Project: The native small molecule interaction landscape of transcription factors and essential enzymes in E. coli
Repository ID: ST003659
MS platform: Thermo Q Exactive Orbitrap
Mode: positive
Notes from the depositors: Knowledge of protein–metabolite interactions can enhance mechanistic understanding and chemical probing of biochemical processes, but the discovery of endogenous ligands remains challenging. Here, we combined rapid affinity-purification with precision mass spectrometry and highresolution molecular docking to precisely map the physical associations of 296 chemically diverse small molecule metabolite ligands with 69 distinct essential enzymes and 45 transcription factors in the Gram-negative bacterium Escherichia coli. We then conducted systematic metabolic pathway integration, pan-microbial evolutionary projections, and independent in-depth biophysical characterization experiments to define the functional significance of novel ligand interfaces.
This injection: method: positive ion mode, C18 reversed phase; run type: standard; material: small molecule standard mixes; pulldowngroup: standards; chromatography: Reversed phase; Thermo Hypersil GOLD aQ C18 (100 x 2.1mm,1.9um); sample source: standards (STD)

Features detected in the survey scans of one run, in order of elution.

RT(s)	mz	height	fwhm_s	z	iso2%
32	428.907	1.9e5	5	-	-
32	161.944	1.9e5	6	-	-
32	157.990	1.8e5	6	-	-
32	415.898	1.7e5	6	-	-
32	337.885	1.6e5	6	-	-
32	182.977	1.6e5	10	-	-
32	265.952	1.5e5	6	-	-
32	253.973	1.5e5	5	-	-
32	308.974	1.4e5	4	-	-
32	182.944	1.4e5	4	-	-
32	332.882	1.4e5	8	-	-
32	199.004	1.2e5	6	-	-
32	153.495	1.1e5	5	-	-
32	261.954	1.1e5	6	-	-
32	351.939	1.1e5	8	-	-
32	326.943	9.8e4	5	-	-
32	363.858	9.3e4	6	-	-
32	317.030	9.1e4	6	-	-
32	309.889	7.8e4	8	-	-
32	154.947	7.4e4	16	-	-
32	204.450	7.4e4	6	-	-
32	333.977	5.4e4	5	-	-
33	296.037	2.3e5	4	-	-
33	226.970	2.1e5	5	-	-
33	348.991	1.8e5	5	-	-
33	305.992	1.8e5	4	-	-
33	223.980	1.6e5	13	-	-
33	241.936	1.6e5	7	-	-
33	233.026	1.5e5	6	-	-
33	227.007	1.5e5	7	-	-
33	384.994	1.5e5	4	-	-
33	262.978	1.5e5	6	-	-
33	175.959	1.3e5	10	-	-
33	330.961	1.3e5	5	-	-
33	217.993	1.3e5	6	-	-
33	299.020	1.2e5	5	-	-
33	273.999	1.2e5	7	-	-
33	336.974	1.1e5	6	-	-
33	390.897	1.1e5	5	-	-
33	275.998	1.1e5	7	-	-
33	184.964	1.1e5	5	-	-
33	244.980	9.4e4	7	-	-
34	310.993	2.4e5	5	-	-
34	304.886	2.3e5	6	-	-
34	407.913	2.2e5	6	-	-
34	471.888	2.2e5	5	-	-
34	371.892	2.2e5	6	-	-
34	278.871	1.9e5	6	-	-
34	207.969	1.8e5	12	-	-
34	426.890	1.8e5	4	-	-
34	219.465	1.6e5	6	-	-
34	414.939	1.6e5	4	-	-
34	206.962	1.5e5	7	-	-
34	340.890	1.4e5	8	-	-
34	232.979	1.4e5	5	-	-
34	278.921	1.3e5	6	-	-
34	218.482	1.3e5	6	-	-
34	323.869	1.2e5	9	-	-
34	306.981	1.2e5	4	-	-
34	220.955	1.2e5	8	-	-
34	176.055	1.1e5	5	-	-
34	322.897	1.0e5	7	-	-
34	372.900	1.0e5	7	-	-
34	396.806	9.7e4	14	-	-
34	268.444	9.3e4	4	-	-
34	275.000	8.3e4	6	-	-
34	288.926	8.1e4	9	-	-
34	236.004	6.7e4	8	-	-
34	185.985	6.0e4	7	-	-
35	401.893	2.3e5	9	-	-
35	186.980	2.1e5	4	-	-
35	282.935	2.0e5	13	-	-
35	227.975	1.9e5	16	-	-
35	364.920	1.8e5	5	-	-
35	486.801	1.7e5	11	-	-
35	246.983	1.6e5	3	-	-
35	375.883	1.5e5	6	-	-
35	314.892	1.3e5	12	-	-
35	572.820	1.1e5	4	-	-
35	390.865	1.1e5	10	-	-
35	386.917	1.1e5	10	-	-
35	384.855	1.1e5	9	-	-
35	311.888	9.5e4	9	-	-
35	204.991	8.8e4	5	-	-
35	370.940	8.7e4	6	-	-
35	206.969	8.7e4	11	-	-
35	354.936	8.5e4	10	-	-
35	283.933	8.3e4	6	-	-
35	202.454	8.2e4	6	-	-
35	320.996	6.7e4	4	-	-
36	361.069	2.3e5	4	-	-
36	290.013	2.2e5	4	-	-
36	182.941	2.0e5	14	-	-
36	264.994	1.9e5	4	-	-
36	323.879	1.8e5	15	-	-
36	292.043	1.7e5	4	-	-
36	275.980	1.7e5	8	-	-
36	193.970	1.7e5	29	-	-
36	195.960	1.6e5	22	-	-
36	285.932	1.4e5	7	-	-
36	300.975	1.2e5	17	-	-
36	181.011	7.0e4	9	-	-
36	235.965	6.9e4	11	-	-
36	326.892	5.7e4	15	-	-
36	158.954	5.1e4	19	-	-
36	172.953	4.1e4	6	-	-
37	362.908	2.3e5	13	-	-
37	163.959	1.5e5	12	-	-
37	197.956	1.4e5	22	-	-
37	200.952	1.1e5	26	-	-
37	429.853	1.0e5	14	-	-
37	205.001	9.8e4	14	-	-
37	457.848	8.9e4	18	-	-
37	289.995	8.0e4	5	-	-
37	234.972	7.5e4	4	-	-
37	239.003	7.2e4	13	-	-
37	260.916	6.0e4	14	-	-
37	198.932	4.8e4	5	-	-
37	328.872	4.1e4	12	-	-
38	234.988	2.4e5	22	-	-
38	165.938	2.0e5	24	-	-
38	327.900	1.5e5	18	-	-
38	545.967	1.5e5	3	-	-
38	270.975	1.3e5	6	-	-
38	246.019	9.1e4	9	-	-
38	159.007	8.3e4	17	-	-
38	344.897	7.7e4	12	-	-
38	328.938	7.6e4	13	-	-
38	230.890	6.5e4	23	-	-
38	164.970	6.3e4	12	-	-
38	163.922	5.6e4	14	-	-
39	269.101	2.4e5	4	-	-
39	173.022	2.0e5	13	-	-
39	191.977	1.9e5	4	-	-
39	341.915	1.6e5	15	-	-
39	251.975	1.5e5	14	-	-
39	318.063	1.4e5	7	-	-
39	199.021	1.3e5	16	-	-
39	330.025	1.2e5	4	-	-
39	306.906	1.1e5	20	-	-
39	262.003	1.1e5	5	-	-
39	314.847	1.1e5	18	-	-
39	220.009	1.1e5	4	-	-
39	152.951	1.0e5	18	-	-
39	166.967	8.4e4	14	-	-
39	185.042	7.4e4	11	-	-
39	172.862	6.8e4	33	-	-
39	263.002	5.0e4	6	-	-
39	290.889	3.7e4	22	-	-
39	413.852	3.2e4	8	-	-
40	331.915	2.3e5	4	-	-
40	349.925	1.9e5	4	-	-
40	158.974	1.9e5	38	-	-
40	206.060	1.8e5	5	-	-
40	159.065	1.6e5	5	-	-
40	190.872	1.5e5	31	-	-
40	248.026	1.3e5	4	-	-
40	295.016	1.1e5	12	-	-
40	220.039	1.1e5	5	-	-
40	254.043	1.1e5	4	-	-
40	237.001	1.1e5	10	-	-
40	291.969	1.0e5	4	-	-
40	192.045	9.2e4	5	-	-
40	209.988	9.1e4	4	-	-
40	276.910	9.1e4	29	-	-
40	244.867	9.0e4	15	-	-
40	472.895	9.0e4	7	-	-
40	319.964	8.5e4	5	-	-
40	203.996	8.4e4	11	-	-
40	230.994	8.0e4	8	-	-
40	159.946	8.0e4	28	-	-
40	189.978	7.1e4	79	-	-
40	374.100	7.1e4	7	-	-
40	362.933	7.0e4	4	-	-
40	165.007	6.6e4	18	-	-
40	150.969	6.6e4	32	-	-
40	244.973	6.4e4	17	-	-
40	277.881	6.3e4	12	-	-
40	191.013	6.0e4	7	-	-
40	350.881	6.0e4	38	-	-
40	162.878	5.5e4	52	-	-
40	316.868	4.7e4	10	-	-
40	402.095	4.3e4	6	-	-
40	249.886	4.2e4	20	-	-
41	172.990	1.2e5	41	-	-
41	168.925	7.4e4	76	-	-
41	266.872	5.8e4	39	-	-
41	213.001	4.6e4	60	-	-
41	279.970	4.4e4	4	-	-
41	237.018	3.7e4	4	-	-
41	291.897	3.7e4	24	-	-
41	235.870	3.5e4	59	-	-
41	175.018	3.4e4	51	-	-
42	220.974	1.4e5	8	-	-
42	334.878	1.2e5	15	-	-
42	196.933	1.2e5	53	-	-
42	332.858	9.9e4	20	-	-
42	209.023	7.4e4	6	-	-
42	196.920	7.3e4	60	-	-
42	202.873	6.8e4	32	-	-
